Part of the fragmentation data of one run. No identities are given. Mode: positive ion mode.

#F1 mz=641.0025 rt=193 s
mass_to_charge = np.array([602.021, 223.924, 313.143, 371.977, 405.148, 529.719, 571.743, 480.735, 528.100, 541.125, 298.940, 363.844, 402.786, 518.011, 473.820, 415.025, 520.010, 415.986])
ab = np.array([100, 14, 13, 12, 11, 11, 11, 11, 10, 10, 9, 9, 9, 9, 8, 8, 8, 8])

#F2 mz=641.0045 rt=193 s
mass_to_charge = np.array([602.025, 640.996, 603.024, 536.959, 518.010, 394.977, 483.863, 357.931, 603.080, 604.019, 582.006, 322.146, 586.643, 524.796, 245.114, 382.072, 530.998, 632.028])
ab = np.array([100, 44, 41, 21, 19, 17, 15, 15, 15, 15, 14, 14, 14, 13, 13, 13, 12, 12])

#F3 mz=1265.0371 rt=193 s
mass_to_charge = np.array([644.017, 629.358, 645.024, 644.138, 826.978, 562.621, 1051.649, 843.310, 606.014, 858.766, 1023.700, 921.734, 907.392, 548.713, 644.350, 466.814, 581.920, 861.670])
ab = np.array([100, 16, 16, 14, 11, 10, 10, 8, 8, 8, 8, 7, 6, 6, 5, 5, 5, 5])

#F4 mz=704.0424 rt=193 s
mass_to_charge = np.array([644.011, 659.981, 416.147, 647.705, 552.710, 602.032, 461.794, 582.005, 603.031, 271.974, 517.989, 283.059, 414.693, 376.756, 643.855, 439.164, 645.028, 593.919])
ab = np.array([100, 21, 18, 17, 17, 17, 16, 15, 15, 13, 12, 11, 10, 9, 9, 9, 8, 8])

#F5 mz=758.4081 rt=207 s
mass_to_charge = np.array([344.179, 227.101, 247.127, 588.311, 589.316, 199.111, 345.182, 217.135, 245.124, 268.163, 199.088, 373.928, 246.139, 169.099, 200.111, 643.996, 197.097, 171.104])
ab = np.array([100, 38, 35, 34, 31, 29, 28, 27, 27, 20, 18, 18, 17, 16, 16, 16, 14, 13])

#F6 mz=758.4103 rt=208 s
mass_to_charge = np.array([344.181, 345.176, 227.105, 268.167, 588.298, 217.135, 471.240, 471.215, 245.128, 491.249, 217.101, 251.053, 248.143, 267.926, 659.340, 622.035, 172.108, 331.039])
ab = np.array([100, 39, 39, 30, 27, 20, 12, 11, 10, 10, 10, 9, 8, 8, 7, 7, 7, 7])

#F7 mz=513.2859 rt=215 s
mass_to_charge = np.array([245.112, 171.154, 220.860, 355.160, 428.979, 120.088, 431.718, 217.131, 473.283, 125.034, 313.208, 433.070, 174.081, 277.054, 450.710, 233.164, 314.185, 456.697])
ab = np.array([100, 30, 20, 19, 18, 16, 16, 16, 16, 16, 14, 14, 14, 13, 13, 12, 12, 12])

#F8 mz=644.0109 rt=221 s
mass_to_charge = np.array([644.006, 602.026, 263.917, 603.033, 120.078, 397.181, 455.010, 506.795, 297.072, 595.996, 268.923, 556.799, 204.894, 421.049, 248.913, 460.046, 389.185, 422.792])
ab = np.array([100, 50, 16, 16, 14, 13, 13, 12, 11, 11, 10, 10, 10, 10, 10, 9, 9, 9])

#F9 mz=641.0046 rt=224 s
mass_to_charge = np.array([602.020, 604.008, 641.001, 298.988, 311.064, 504.836, 582.023, 227.110, 601.692, 622.041, 530.040, 593.143, 380.179, 464.213, 430.961, 574.841, 603.046, 518.031])
ab = np.array([100, 24, 19, 18, 18, 17, 16, 15, 15, 15, 14, 14, 14, 13, 13, 13, 11, 11])

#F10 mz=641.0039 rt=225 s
mass_to_charge = np.array([602.029, 640.999, 581.966, 532.863, 472.778, 542.692, 627.988, 475.993, 269.861, 274.873, 562.025, 268.989, 326.225, 230.882, 595.005, 371.963, 446.459, 622.028])
ab = np.array([100, 33, 19, 17, 16, 16, 16, 15, 15, 15, 14, 13, 13, 13, 13, 12, 12, 12])

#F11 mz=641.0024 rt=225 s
mass_to_charge = np.array([602.026, 640.998, 622.025, 603.025, 455.988, 235.027, 622.063, 604.293, 576.830, 227.098, 617.942, 448.966, 522.034, 324.793, 395.962, 602.271, 527.228, 270.128])
ab = np.array([100, 46, 36, 26, 16, 16, 16, 14, 13, 11, 11, 11, 11, 10, 10, 10, 10, 10])

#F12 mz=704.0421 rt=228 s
mass_to_charge = np.array([644.016, 341.672, 205.048, 316.194, 494.803, 275.804, 550.710, 643.948, 622.033, 484.802, 622.993, 659.983, 549.919, 544.769, 644.997, 249.090, 244.863, 644.092])
ab = np.array([100, 21, 17, 16, 15, 15, 14, 14, 14, 13, 13, 13, 12, 12, 11, 10, 10, 9])

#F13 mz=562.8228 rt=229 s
mass_to_charge = np.array([227.106, 344.175, 171.153, 455.271, 229.116, 199.145, 342.181, 486.270, 472.280, 245.134, 458.286, 456.275, 247.131, 179.098, 292.165, 199.106, 290.839, 171.129])
ab = np.array([100, 74, 65, 42, 40, 39, 34, 33, 30, 26, 24, 24, 21, 21, 21, 21, 20, 20])

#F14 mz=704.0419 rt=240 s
mass_to_charge = np.array([644.002, 482.455, 535.975, 602.005, 258.111, 310.222, 419.182, 109.063, 320.897, 603.034, 401.192, 278.841, 555.646, 383.232, 189.033, 357.882, 679.954, 386.858])
ab = np.array([100, 17, 16, 15, 13, 12, 11, 11, 11, 11, 10, 10, 10, 10, 9, 9, 9, 9])

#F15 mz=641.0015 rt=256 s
mass_to_charge = np.array([602.022, 540.003, 322.858, 158.902, 319.851, 446.161, 603.007, 299.833, 365.227, 404.996, 456.186, 525.177, 618.866, 250.774, 388.863, 582.037, 581.999, 237.079])
ab = np.array([100, 29, 18, 16, 14, 13, 12, 12, 12, 12, 11, 10, 10, 10, 10, 10, 10, 10])

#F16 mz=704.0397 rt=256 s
mass_to_charge = np.array([644.003, 645.005, 602.013, 370.818, 545.309, 644.247, 364.716, 602.081, 243.129, 211.147, 192.922, 579.974, 622.041, 580.726, 679.216, 589.105, 636.934, 568.694])
ab = np.array([100, 23, 20, 17, 16, 14, 13, 12, 12, 11, 10, 10, 9, 9, 9, 8, 8, 8])

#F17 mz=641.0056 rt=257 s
mass_to_charge = np.array([602.027, 540.021, 603.018, 582.006, 513.951, 336.053, 641.008, 331.956, 188.877, 402.997, 517.919, 443.011, 282.810, 472.973, 426.952, 429.962, 332.933, 563.004])
ab = np.array([100, 65, 38, 35, 31, 30, 28, 26, 25, 25, 25, 23, 23, 22, 21, 21, 21, 20])

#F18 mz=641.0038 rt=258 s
mass_to_charge = np.array([602.021, 602.066, 583.022, 375.968, 603.025, 147.077, 315.166, 292.945, 418.849, 265.945, 462.988, 513.390, 556.891, 282.147, 524.925, 470.709, 502.761, 403.836])
ab = np.array([100, 55, 37, 27, 27, 25, 22, 22, 20, 18, 18, 18, 18, 17, 17, 16, 16, 15])

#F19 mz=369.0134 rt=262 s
mass_to_charge = np.array([249.962, 300.979, 276.983, 173.097, 206.968, 351.975, 297.983, 299.987, 264.977, 289.874, 100.965, 292.924, 300.930, 170.865, 321.182])
ab = np.array([100, 92, 90, 80, 79, 71, 68, 66, 65, 62, 55, 54, 54, 51, 42])

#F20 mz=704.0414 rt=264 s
mass_to_charge = np.array([644.021, 367.371, 556.721, 645.000, 253.137, 500.042, 417.231, 364.827, 605.219, 636.784, 602.011, 674.792, 559.022, 623.014, 647.018, 576.001, 677.334, 544.876])
ab = np.array([100, 16, 16, 13, 13, 12, 12, 12, 11, 11, 10, 10, 10, 10, 10, 9, 9, 9])

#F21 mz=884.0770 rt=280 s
mass_to_charge = np.array([263.056, 264.056, 644.003, 445.938, 265.049, 282.908, 332.805, 331.237, 262.121, 306.825, 388.948, 624.035, 764.826, 622.025, 646.675, 622.676, 728.794, 332.947])
ab = np.array([100, 49, 32, 23, 22, 21, 15, 14, 13, 13, 12, 11, 11, 11, 11, 10, 10, 10])

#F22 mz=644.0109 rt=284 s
mass_to_charge = np.array([644.007, 521.999, 602.018, 393.966, 176.872, 391.973, 136.914, 457.974, 622.055, 559.918, 540.006, 603.016, 639.970, 154.889, 310.012, 507.962, 209.120, 539.885])
ab = np.array([100, 39, 35, 14, 13, 13, 12, 10, 10, 10, 10, 10, 10, 9, 9, 9, 9, 9])

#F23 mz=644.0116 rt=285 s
mass_to_charge = np.array([602.026, 644.014, 604.052, 145.089, 234.955, 603.038, 233.969, 421.426, 435.988, 552.734, 299.176, 619.956, 525.867, 601.717, 378.778, 373.236, 585.054, 295.047])
ab = np.array([100, 58, 22, 20, 18, 18, 17, 17, 16, 14, 13, 13, 13, 12, 11, 11, 11, 10])

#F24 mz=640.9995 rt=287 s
mass_to_charge = np.array([602.018, 361.184, 622.032, 460.979, 311.009, 603.030, 116.915, 227.158, 539.999, 540.687, 520.806, 542.970, 641.002, 357.039, 546.064, 392.912, 522.817, 538.005])
ab = np.array([100, 17, 16, 16, 16, 16, 15, 15, 15, 14, 14, 14, 14, 13, 13, 12, 12, 12])

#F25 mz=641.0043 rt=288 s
mass_to_charge = np.array([602.026, 641.004, 503.047, 350.944, 423.073, 536.928, 434.990, 492.016, 355.135, 196.103, 298.822, 621.873, 496.014, 528.095, 539.994, 172.954, 366.723, 164.927])
ab = np.array([100, 29, 22, 20, 20, 19, 18, 18, 16, 15, 15, 15, 15, 15, 15, 14, 14, 14])

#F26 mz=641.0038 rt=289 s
mass_to_charge = np.array([602.025, 603.028, 582.005, 489.004, 527.689, 263.148, 600.993, 456.273, 542.002, 218.932, 288.933, 314.778, 518.010, 226.182, 332.812, 359.051, 409.047, 474.385])
ab = np.array([100, 60, 52, 43, 41, 41, 36, 34, 34, 33, 32, 32, 31, 31, 30, 30, 28, 28])

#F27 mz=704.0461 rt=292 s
mass_to_charge = np.array([644.011, 645.010, 333.023, 241.956, 384.109, 238.979, 319.032, 558.288, 152.889, 313.196, 546.904, 598.292, 623.037, 470.962, 364.100, 630.535, 646.014, 285.815])
ab = np.array([100, 19, 18, 16, 14, 14, 13, 13, 12, 11, 11, 10, 10, 10, 10, 9, 9, 9])

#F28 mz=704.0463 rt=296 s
mass_to_charge = np.array([644.011, 613.976, 324.146, 99.990, 559.689, 429.030, 602.025, 276.909, 476.994, 606.877, 152.893, 569.866, 363.204, 225.937, 162.914, 340.815, 511.082, 597.008])
ab = np.array([100, 21, 20, 19, 18, 18, 18, 17, 17, 17, 15, 15, 14, 13, 13, 12, 12, 11])

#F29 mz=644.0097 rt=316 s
mass_to_charge = np.array([644.008, 602.022, 416.726, 314.140, 323.157, 481.711, 326.953, 603.049, 345.103, 534.712, 499.179, 639.934, 444.959, 420.014, 483.049, 312.995, 456.977, 433.863])
ab = np.array([100, 49, 16, 15, 13, 13, 12, 12, 11, 11, 11, 10, 9, 9, 9, 8, 8, 8])

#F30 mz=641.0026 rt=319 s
mass_to_charge = np.array([602.004, 497.402, 513.160, 248.048, 519.105, 641.007, 605.128, 517.053, 605.043, 445.092, 451.911, 582.036, 246.115, 407.959, 601.952, 374.047, 526.072, 530.966])
ab = np.array([100, 96, 84, 75, 74, 70, 62, 60, 60, 59, 56, 54, 53, 52, 49, 46, 45, 45])

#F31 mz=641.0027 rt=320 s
mass_to_charge = np.array([602.025, 540.009, 435.967, 477.903, 603.043, 602.066, 310.772, 351.070, 520.009, 440.972, 602.110, 560.096, 622.003, 215.137, 477.071, 542.799, 510.697, 587.499])
ab = np.array([100, 40, 36, 33, 31, 31, 28, 27, 27, 26, 26, 25, 25, 25, 24, 24, 23, 23])

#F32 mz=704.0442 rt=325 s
mass_to_charge = np.array([644.009, 360.867, 584.963, 645.036, 420.933, 347.935, 453.062, 612.302, 413.206, 596.984, 469.723, 562.286, 634.992, 557.976, 579.015, 657.944, 137.097, 590.811])
ab = np.array([100, 18, 17, 13, 13, 12, 12, 12, 12, 11, 11, 11, 11, 9, 9, 9, 9, 9])

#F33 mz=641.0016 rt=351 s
mass_to_charge = np.array([602.024, 272.125, 599.047, 571.001, 387.033, 617.105, 578.797, 291.899, 453.142, 557.153, 581.059, 641.006, 489.975, 431.107, 351.056, 599.880, 637.080, 639.268])
ab = np.array([100, 48, 41, 39, 38, 32, 32, 31, 31, 30, 29, 28, 27, 26, 25, 24, 24, 24])

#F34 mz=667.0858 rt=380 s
mass_to_charge = np.array([622.032, 623.035, 540.005, 475.995, 624.038, 560.310, 515.243, 331.956, 300.973, 621.034, 520.011, 455.985, 477.993, 414.140, 428.986, 341.308, 212.039])
ab = np.array([100, 24, 15, 8, 7, 5, 5, 4, 4, 4, 4, 4, 4, 3, 3, 3, 3])

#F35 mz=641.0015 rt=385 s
mass_to_charge = np.array([602.036, 129.054, 516.019, 598.955, 161.038, 480.794, 202.997, 468.398, 498.156, 619.960, 542.928, 573.981, 440.815, 601.998, 507.717, 423.041, 486.895, 336.104])
ab = np.array([100, 69, 59, 59, 54, 52, 50, 50, 46, 43, 37, 37, 32, 32, 28, 25, 21, 19])

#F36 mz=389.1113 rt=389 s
mass_to_charge = np.array([225.043, 299.059, 207.032, 223.064, 281.052, 226.043, 227.043, 300.058, 167.056, 208.030, 282.050, 149.044, 265.029, 301.056, 209.018, 283.010, 206.929, 267.001])
ab = np.array([100, 36, 36, 28, 16, 12, 8, 8, 6, 6, 5, 5, 4, 4, 4, 4, 3, 3])

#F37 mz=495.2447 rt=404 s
mass_to_charge = np.array([495.241, 463.211, 156.964, 456.056, 327.299, 124.939, 421.194, 164.154, 351.194, 464.185, 339.287, 415.159, 439.222, 471.155, 355.214, 295.904, 414.876, 235.070])
ab = np.array([100, 39, 38, 17, 17, 16, 16, 15, 14, 14, 13, 12, 11, 10, 10, 9, 7, 7])

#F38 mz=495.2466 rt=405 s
mass_to_charge = np.array([495.246, 124.936, 291.810, 128.987, 464.228, 197.082, 156.967, 199.001, 192.991, 463.226, 463.295, 477.986, 126.949, 171.031, 208.969, 434.324, 195.118, 463.192])
ab = np.array([100, 23, 20, 19, 17, 17, 16, 16, 15, 15, 14, 14, 12, 11, 11, 11, 10, 9])

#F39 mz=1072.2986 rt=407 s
mass_to_charge = np.array([622.032, 903.337, 1038.461, 710.124, 657.656, 623.034, 443.163, 144.079, 677.658, 594.438, 618.941, 495.239, 473.254, 565.068, 845.165, 1025.480, 994.461, 1008.279])
ab = np.array([100, 21, 19, 18, 17, 14, 13, 13, 13, 13, 13, 12, 11, 11, 11, 11, 11, 10])

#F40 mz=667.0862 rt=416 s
mass_to_charge = np.array([622.030, 623.031, 540.997, 624.034, 373.249, 477.994, 540.018, 664.354, 117.999, 277.837, 511.211, 176.039, 251.093, 620.393, 602.009, 387.907, 491.090, 664.482])
ab = np.array([100, 15, 10, 7, 7, 6, 5, 5, 5, 5, 5, 5, 4, 4, 4, 4, 4, 4])

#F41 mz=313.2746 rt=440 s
mass_to_charge = np.array([225.041, 267.001, 283.028, 265.019, 281.053, 299.058, 248.992, 268.003, 266.018, 229.017, 284.032, 285.029, 282.046, 209.023, 267.095, 227.030, 300.057, 284.062])
ab = np.array([100, 93, 90, 84, 71, 70, 66, 30, 26, 24, 22, 19, 15, 15, 15, 15, 14, 14])

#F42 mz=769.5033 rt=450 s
mass_to_charge = np.array([195.002, 575.501, 509.304, 197.005, 196.008, 575.424, 576.514, 769.494, 597.525, 283.015, 239.200, 421.843, 301.127, 537.214, 499.187, 194.976, 265.249, 97.103])
ab = np.array([100, 22, 9, 9, 8, 8, 8, 8, 8, 7, 7, 7, 7, 7, 6, 6, 6, 5])

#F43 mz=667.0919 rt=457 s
mass_to_charge = np.array([622.028, 477.992, 540.004, 246.108, 137.134, 254.989, 231.159, 599.095, 136.062, 292.854, 623.028, 338.860, 254.256, 513.790, 375.249, 155.021, 111.084, 191.064])
ab = np.array([100, 19, 19, 15, 14, 14, 14, 13, 13, 12, 11, 10, 10, 10, 9, 9, 9, 8])

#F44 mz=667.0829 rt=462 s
mass_to_charge = np.array([622.034, 213.048, 524.514, 523.477, 364.903, 419.213, 459.051, 624.055, 579.325, 391.295, 565.988, 345.015, 625.046, 540.005, 663.474, 583.054, 395.803, 494.171])
ab = np.array([100, 15, 15, 14, 14, 14, 14, 13, 13, 13, 12, 11, 10, 10, 10, 9, 9, 9])

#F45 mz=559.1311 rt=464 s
mass_to_charge = np.array([559.125, 142.884, 267.980, 304.026, 223.056, 128.070, 355.070, 471.956, 282.053, 299.071, 427.134, 299.207, 356.070, 301.206, 184.020, 225.044, 340.053, 442.211])
ab = np.array([100, 12, 8, 8, 7, 7, 7, 7, 6, 6, 6, 6, 6, 5, 5, 5, 5, 5])

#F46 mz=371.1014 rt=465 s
mass_to_charge = np.array([266.998, 285.011, 299.061, 268.999, 268.001, 281.052, 281.022, 149.044, 286.018, 283.036, 269.977, 282.045, 287.010, 167.055, 305.035, 300.046, 356.069, 265.015])
ab = np.array([100, 80, 68, 42, 41, 33, 26, 22, 21, 19, 18, 18, 18, 16, 15, 14, 14, 13])

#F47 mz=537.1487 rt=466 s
mass_to_charge = np.array([285.009, 225.042, 355.068, 299.060, 223.063, 356.066, 266.998, 300.062, 207.034, 286.008, 282.049, 226.045, 357.060, 147.065, 301.053, 227.021, 281.055, 268.990])
ab = np.array([100, 89, 80, 75, 70, 43, 41, 29, 27, 24, 18, 18, 18, 17, 12, 12, 12, 12])

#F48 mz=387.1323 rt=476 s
mass_to_charge = np.array([281.050, 299.059, 149.044, 167.055, 283.031, 147.063, 151.042, 168.055, 282.059, 169.053, 302.053, 109.062, 148.055, 286.038, 150.050, 300.067, 149.074, 325.194])
ab = np.array([100, 97, 82, 75, 23, 22, 22, 17, 16, 10, 10, 10, 10, 10, 9, 8, 8, 8])

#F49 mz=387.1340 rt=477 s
mass_to_charge = np.array([167.055, 299.059, 147.064, 149.045, 283.028, 281.052, 168.055, 282.059, 100.074, 148.064, 151.050, 225.044, 385.321, 265.021, 284.032, 300.062, 167.080, 263.030])
ab = np.array([100, 54, 41, 37, 24, 21, 19, 17, 16, 13, 13, 13, 12, 12, 11, 10, 10, 9])

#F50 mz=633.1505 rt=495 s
mass_to_charge = np.array([633.149, 357.076, 358.069, 355.082, 223.057, 239.100, 241.049, 147.048, 285.007, 266.026, 377.078, 343.032, 209.005, 224.049, 209.032, 226.065, 267.999, 506.103])
ab = np.array([100, 11, 8, 5, 5, 5, 5, 4, 4, 4, 4, 4, 3, 3, 3, 3, 3, 3])

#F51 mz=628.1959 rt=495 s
mass_to_charge = np.array([355.070, 223.066, 225.044, 299.062, 356.071, 359.036, 285.008, 281.054, 267.003, 360.029, 300.066, 341.019, 167.056, 357.065, 371.098, 268.002, 207.031, 224.066])
ab = np.array([100, 45, 30, 29, 29, 26, 23, 22, 14, 14, 12, 12, 10, 10, 9, 9, 8, 8])

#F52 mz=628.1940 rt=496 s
mass_to_charge = np.array([355.070, 223.065, 299.062, 285.009, 356.071, 281.052, 225.042, 359.028, 357.069, 266.998, 371.103, 300.063, 341.016, 224.065, 286.010, 429.094, 301.061, 167.057])
ab = np.array([100, 59, 50, 35, 34, 31, 30, 25, 23, 22, 17, 14, 13, 11, 9, 8, 7, 7])

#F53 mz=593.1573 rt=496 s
mass_to_charge = np.array([355.068, 285.011, 149.044, 281.056, 418.995, 286.003, 356.072, 299.065, 221.084, 268.997, 239.098, 167.055, 400.993, 357.066, 240.098, 419.996, 267.004, 415.034])
ab = np.array([100, 51, 51, 47, 40, 40, 38, 31, 27, 24, 21, 21, 20, 19, 18, 18, 18, 17])

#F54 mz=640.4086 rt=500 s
mass_to_charge = np.array([640.404, 251.130, 596.052, 637.160, 285.818, 638.163, 194.115, 200.958, 138.903, 418.322, 300.012, 622.085, 474.008, 538.970, 137.005, 483.333, 442.219, 391.301])
ab = np.array([100, 18, 18, 16, 16, 15, 15, 15, 14, 13, 12, 11, 11, 11, 11, 10, 10, 9])

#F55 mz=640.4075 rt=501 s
mass_to_charge = np.array([640.408, 637.144, 162.904, 111.077, 310.061, 416.162, 285.796, 382.965, 471.995, 431.276, 476.196, 603.310, 206.913, 539.438, 223.882, 129.868, 391.306, 471.196])
ab = np.array([100, 29, 13, 10, 10, 10, 9, 9, 9, 9, 8, 8, 8, 7, 6, 5, 5, 5])

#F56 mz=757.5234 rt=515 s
mass_to_charge = np.array([757.513, 548.909, 184.081, 285.805, 319.050, 173.081, 349.782, 202.091, 317.233, 285.203, 371.193, 587.184, 402.785, 196.864, 643.450, 588.441, 559.982, 398.229])
ab = np.array([100, 25, 21, 21, 16, 16, 16, 16, 16, 16, 15, 15, 14, 14, 14, 13, 13, 12])

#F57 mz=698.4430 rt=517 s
mass_to_charge = np.array([193.107, 331.024, 96.904, 649.410, 120.995, 695.977, 523.427, 228.139, 557.163, 190.899, 419.106, 628.971, 483.769, 605.525, 681.027, 681.491, 598.498, 488.028])
ab = np.array([100, 100, 81, 77, 70, 70, 69, 67, 65, 64, 60, 54, 52, 52, 52, 52, 49, 46])

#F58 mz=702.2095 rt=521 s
mass_to_charge = np.array([355.071, 223.066, 299.060, 341.019, 359.026, 225.044, 356.068, 357.068, 285.009, 429.086, 282.049, 371.098, 266.998, 281.050, 372.097, 361.027, 360.034, 430.076])
ab = np.array([100, 34, 30, 29, 25, 20, 19, 18, 17, 11, 11, 11, 11, 10, 9, 9, 9, 8])

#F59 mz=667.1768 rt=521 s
mass_to_charge = np.array([359.029, 341.018, 360.030, 239.095, 355.070, 149.045, 299.062, 429.086, 225.044, 221.084, 285.010, 167.057, 342.016, 361.029, 356.074, 343.013, 147.068, 430.087])
ab = np.array([100, 75, 33, 29, 29, 28, 25, 25, 23, 22, 22, 21, 17, 15, 14, 13, 13, 12])

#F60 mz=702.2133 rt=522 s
mass_to_charge = np.array([355.068, 223.064, 356.069, 299.061, 359.027, 285.007, 281.050, 267.000, 357.067, 341.017, 225.043, 429.087, 371.102, 300.062, 286.010, 360.032, 167.053, 224.064])
ab = np.array([100, 51, 49, 42, 37, 34, 30, 29, 28, 26, 26, 19, 18, 16, 12, 10, 8, 7])

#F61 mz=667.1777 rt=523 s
mass_to_charge = np.array([359.028, 341.020, 167.056, 225.043, 355.069, 239.096, 429.084, 360.027, 266.998, 149.043, 281.049, 342.021, 361.031, 299.060, 147.068, 207.033, 622.024, 221.081])
ab = np.array([100, 75, 57, 46, 39, 39, 35, 34, 28, 22, 21, 21, 21, 19, 17, 16, 16, 16])

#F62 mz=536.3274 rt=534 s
mass_to_charge = np.array([309.102, 253.044, 365.171, 421.231, 366.166, 299.302, 281.294, 363.790, 282.281, 453.778, 195.097, 310.102, 408.793, 190.875, 189.160, 301.329, 287.028, 313.121])
ab = np.array([100, 100, 42, 30, 30, 26, 26, 23, 21, 16, 15, 15, 15, 13, 12, 12, 11, 11])

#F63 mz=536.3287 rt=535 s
mass_to_charge = np.array([365.164, 309.101, 253.044, 363.781, 301.057, 299.301, 300.064, 282.279, 364.796, 254.032, 318.823, 441.201, 310.318, 373.117, 175.034, 347.020, 225.048, 224.061])
ab = np.array([100, 65, 38, 19, 19, 16, 13, 11, 11, 10, 10, 9, 9, 9, 8, 8, 8, 8])

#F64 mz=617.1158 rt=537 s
mass_to_charge = np.array([617.115, 540.002, 415.974, 356.077, 300.059, 268.924, 175.117, 475.988, 413.972, 433.975, 190.899, 182.968, 328.965, 395.967, 287.025, 393.958, 551.471, 299.071])
ab = np.array([100, 52, 33, 30, 27, 27, 27, 26, 24, 22, 21, 19, 19, 18, 18, 18, 18, 17])

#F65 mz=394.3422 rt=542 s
mass_to_charge = np.array([394.345, 322.266, 134.100, 322.237, 135.095, 150.017, 323.265, 382.744, 251.132, 282.047, 335.214, 323.188, 359.218, 293.151, 218.872, 322.775])
ab = np.array([100, 16, 14, 11, 8, 7, 7, 6, 6, 5, 5, 4, 4, 4, 3, 2])

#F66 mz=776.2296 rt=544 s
mass_to_charge = np.array([355.069, 223.063, 299.064, 357.066, 359.032, 341.023, 356.068, 371.099, 285.009, 429.087, 281.049, 297.079, 430.090, 372.104, 300.064, 267.000, 225.045, 224.062])
ab = np.array([100, 42, 34, 34, 32, 29, 27, 26, 24, 24, 23, 22, 20, 18, 17, 15, 11, 11])

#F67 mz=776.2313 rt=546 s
mass_to_charge = np.array([355.068, 299.061, 356.069, 223.063, 359.025, 341.017, 429.088, 371.101, 281.050, 357.068, 285.007, 266.998, 225.043, 342.013, 360.029, 224.064, 300.063, 167.057])
ab = np.array([100, 42, 37, 34, 32, 25, 25, 24, 24, 18, 16, 12, 10, 8, 8, 8, 8, 8])

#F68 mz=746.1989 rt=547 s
mass_to_charge = np.array([300.060, 299.062, 281.048, 361.025, 167.054, 149.048, 301.059, 282.050, 239.092, 241.089, 359.027, 283.048, 575.505, 168.058, 147.063, 419.020, 341.010, 345.006])
ab = np.array([100, 92, 71, 69, 57, 45, 43, 40, 40, 36, 32, 30, 28, 27, 27, 22, 20, 18])

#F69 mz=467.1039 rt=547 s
mass_to_charge = np.array([363.820, 361.005, 207.036, 339.375, 220.972, 402.136, 241.087, 464.271])
ab = np.array([100, 90, 80, 73, 62, 61, 53, 26])

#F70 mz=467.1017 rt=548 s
mass_to_charge = np.array([467.100, 133.094, 357.066, 363.158, 183.185, 281.048, 432.104, 295.113, 465.240, 299.148, 283.879, 321.810, 227.039, 465.321, 324.970, 464.754, 352.022, 339.341])
ab = np.array([100, 4, 3, 3, 3, 3, 3, 3, 3, 3, 3, 3, 2, 2, 2, 2, 2, 2])

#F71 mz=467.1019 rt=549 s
mass_to_charge = np.array([361.035, 95.058, 326.995, 192.084, 363.006, 306.086, 296.822, 378.168, 277.801, 184.884, 275.830, 464.380, 253.107, 212.082, 287.175, 349.122, 327.975, 150.050])
ab = np.array([100, 77, 65, 56, 56, 53, 52, 52, 49, 48, 47, 47, 46, 42, 39, 32, 27, 18])

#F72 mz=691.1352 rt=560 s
mass_to_charge = np.array([691.145, 299.077, 547.469, 549.488, 190.905, 225.060, 208.906, 671.002, 284.941, 451.017, 357.062, 417.189, 268.804, 359.067, 329.039, 361.033, 300.073, 343.034])
ab = np.array([100, 26, 24, 21, 20, 17, 13, 12, 11, 11, 11, 11, 11, 11, 10, 10, 10, 10])

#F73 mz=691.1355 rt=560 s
mass_to_charge = np.array([691.137, 190.902, 225.060, 342.027, 649.095, 525.374, 283.050, 358.064, 575.489, 549.475, 307.021, 457.300, 607.057, 188.880, 207.035, 345.947, 547.470, 237.223])
ab = np.array([100, 23, 17, 11, 10, 10, 9, 8, 8, 8, 8, 8, 8, 8, 8, 7, 7, 6])

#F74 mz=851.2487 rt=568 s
mass_to_charge = np.array([355.074, 429.087, 299.059, 371.098, 281.052, 356.056, 359.024, 341.016, 373.085, 357.072, 190.901, 223.067, 349.023, 358.070, 341.999, 489.060, 239.081, 154.095])
ab = np.array([100, 52, 44, 38, 33, 32, 26, 26, 24, 22, 21, 20, 20, 18, 17, 16, 16, 16])

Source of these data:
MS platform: maXis
Method: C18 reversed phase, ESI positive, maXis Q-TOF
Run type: blank
Study: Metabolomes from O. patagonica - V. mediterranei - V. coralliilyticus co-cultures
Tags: Coral, vibrio, Coral bleaching
MassIVE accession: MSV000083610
